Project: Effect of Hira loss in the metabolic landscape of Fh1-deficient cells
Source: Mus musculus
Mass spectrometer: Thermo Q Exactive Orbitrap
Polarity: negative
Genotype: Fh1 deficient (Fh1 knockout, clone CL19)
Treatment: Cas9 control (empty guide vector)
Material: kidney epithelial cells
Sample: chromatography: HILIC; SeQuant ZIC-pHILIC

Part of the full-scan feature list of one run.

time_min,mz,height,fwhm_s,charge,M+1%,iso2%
16.94,383.857,1.3e6,7,1,15,-
16.94,750.711,1.0e6,7,-,-,-
16.96,244.906,3.2e7,9,1,3,6
16.96,310.878,2.3e7,9,1,3,6
16.96,472.810,3.3e6,8,-,-,-
16.96,288.896,2.7e6,10,-,-,-
16.96,538.782,2.6e6,7,1,7,14
16.96,578.774,1.8e6,7,-,-,-
16.96,516.800,1.5e6,7,-,-,-
16.96,424.830,1.4e6,7,-,-,-
16.96,269.902,1.2e6,8,-,-,-
16.98,204.914,3.4e7,10,1,2,7
16.98,178.934,1.3e7,10,1,1,7
16.98,182.932,1.0e7,12,1,2,8
16.98,432.817,7.7e6,7,1,7,12
16.98,366.845,7.4e6,8,1,4,13
16.98,222.924,1.6e6,10,-,-,-
16.98,488.784,1.5e6,7,-,-,-
16.98,410.835,1.0e6,8,-,-,-
17.00,260.880,1.2e7,9,1,2,14
17.00,138.942,1.1e7,13,1,1,7
17.00,326.852,1.0e7,9,1,3,13
17.00,95.986,7.4e6,6,-,-,-
17.00,200.942,4.3e6,13,-,-,-
17.00,448.791,3.3e6,8,1,5,17
17.00,382.819,3.0e6,9,-,-,-
17.00,156.952,2.2e6,12,-,-,-
17.00,304.870,1.9e6,9,-,-,-
17.00,554.755,1.7e6,6,-,-,-
17.02,220.888,1.4e7,10,1,2,16
17.02,342.826,3.3e6,8,-,-,-
17.02,276.854,2.5e6,9,1,3,20
17.04,116.960,1.4e7,15,1,1,7
17.04,160.950,5.6e6,14,1,2,6
17.04,198.906,2.4e6,12,-,-,-
17.04,320.844,9.9e5,9,-,-,-
17.06,95.986,7.8e6,8,-,-,-
17.06,139.976,5.1e6,13,-,-,-
17.06,236.862,2.7e6,9,-,-,-
17.06,154.916,1.6e6,12,-,-,-
17.10,94.981,3.5e6,7,-,-,-
17.10,101.061,1.9e6,7,-,-,-
17.12,96.970,1.7e6,5,-,-,-
17.20,96.970,1.8e6,6,-,-,-
17.31,100.986,2.5e6,24,-,-,-
17.35,94.981,4.1e6,17,-,-,-
17.35,96.970,2.2e6,12,-,-,-
17.35,101.061,1.9e6,17,-,-,-
17.45,101.061,1.9e6,5,-,-,-
17.51,101.061,1.9e6,7,-,-,-
17.53,93.035,1.0e6,6,-,-,-
17.71,96.970,2.0e6,5,-,-,-
17.73,94.981,4.4e6,24,-,-,-
17.77,96.970,2.0e6,6,-,-,-
17.91,96.970,2.0e6,22,-,-,-
17.97,93.035,9.9e5,21,-,-,-
18.00,101.061,1.9e6,9,-,-,-
18.12,101.061,1.9e6,11,-,-,-
18.14,171.139,1.2e6,142,-,-,-
18.16,172.958,2.3e6,141,-,-,-
18.18,94.981,4.2e6,6,-,-,-
18.30,96.970,1.9e6,12,-,-,-
18.34,93.035,1.0e6,18,-,-,-
18.44,94.981,3.9e6,7,-,-,-
18.64,96.970,2.0e6,25,-,-,-
18.66,94.981,4.1e6,12,-,-,-
18.75,101.061,1.9e6,24,-,-,-
18.81,166.055,4.3e6,190,-,-,-
18.83,94.981,4.1e6,27,-,-,-
18.95,96.970,1.9e6,31,-,-,-
18.97,139.007,1.0e6,9,-,-,-
19.09,139.007,1.0e6,8,1,4,6
19.21,101.061,1.8e6,14,-,-,-
19.42,139.007,1.0e6,12,-,-,-
19.44,191.020,2.3e6,92,-,-,-
19.52,94.981,3.7e6,44,-,-,-
19.54,101.061,1.9e6,14,-,-,-
19.68,94.993,9.9e5,15,-,-,-
19.86,101.061,1.9e6,18,-,-,-
20.04,101.061,1.8e6,11,-,-,-
20.25,169.099,4.6e6,50,-,-,-
20.27,94.981,3.2e6,9,-,-,-
20.31,101.061,1.9e6,11,-,-,-
20.39,101.061,1.9e6,11,-,-,-
20.47,94.981,3.5e6,12,-,-,-
20.49,96.970,1.3e6,55,-,-,-
20.49,94.993,1.0e6,17,-,-,-
20.57,139.007,1.3e6,11,-,-,-
20.76,194.906,1.2e6,44,-,-,-
20.82,139.007,1.4e6,14,-,-,-
20.90,139.007,1.3e6,5,-,-,-
20.92,94.981,3.9e6,22,-,-,-
20.98,94.981,3.9e6,8,-,-,-
21.00,139.007,1.4e6,11,-,-,-
21.18,94.981,3.7e6,68,-,-,-
21.18,101.061,2.0e6,42,-,-,-
21.18,139.007,1.3e6,19,-,-,-
21.22,93.035,1.1e6,14,-,-,-
21.29,101.061,2.1e6,7,-,-,-
21.33,248.974,1.4e6,31,1,2,-
21.39,101.061,2.0e6,5,-,-,-
21.49,101.061,2.1e6,7,-,-,-
21.63,93.035,1.1e6,25,-,-,-
21.69,101.061,2.1e6,6,-,-,-
21.81,101.061,2.1e6,11,-,-,-
21.87,93.035,1.0e6,8,-,-,-
22.00,93.035,1.1e6,12,-,-,-
22.02,157.124,1.9e6,405,-,-,-
22.08,139.007,1.1e6,17,-,-,-
22.22,139.007,1.0e6,5,-,-,-
22.22,93.035,9.9e5,6,-,-,-
22.24,101.061,2.2e6,30,-,-,-
22.36,139.007,1.0e6,20,-,-,-
22.46,101.061,2.2e6,5,-,-,-
22.63,93.035,1.1e6,26,-,-,-
22.65,143.108,1.8e6,124,-,-,-
22.65,139.007,1.0e6,21,-,-,-
22.71,101.061,2.2e6,19,-,-,-
22.79,93.035,1.1e6,11,-,-,-
22.87,87.045,9.9e5,89,-,-,-
23.01,157.124,1.9e6,34,-,-,-
23.01,93.035,1.1e6,20,-,-,-
23.03,101.061,2.3e6,14,-,-,-
23.28,93.035,1.1e6,6,-,-,-
23.34,93.035,1.1e6,17,-,-,-
23.38,101.061,2.2e6,14,-,-,-
23.48,101.061,2.2e6,18,-,-,-
23.56,171.139,1.4e6,216,-,-,-
23.89,101.061,2.2e6,9,-,-,-
23.95,101.061,2.2e6,8,-,-,-
23.95,93.035,1.1e6,26,-,-,-
24.17,139.007,1.1e6,74,-,-,-
24.25,139.007,1.1e6,18,-,-,-
24.27,93.035,1.1e6,13,-,-,-
24.31,101.061,2.2e6,17,-,-,-
24.36,93.035,1.1e6,6,-,-,-
24.46,93.035,1.1e6,6,-,-,-
24.72,93.035,1.2e6,14,-,-,-
24.72,87.045,1.0e6,48,-,-,-
24.82,139.007,1.1e6,24,-,-,-
24.82,93.035,1.1e6,6,-,-,-
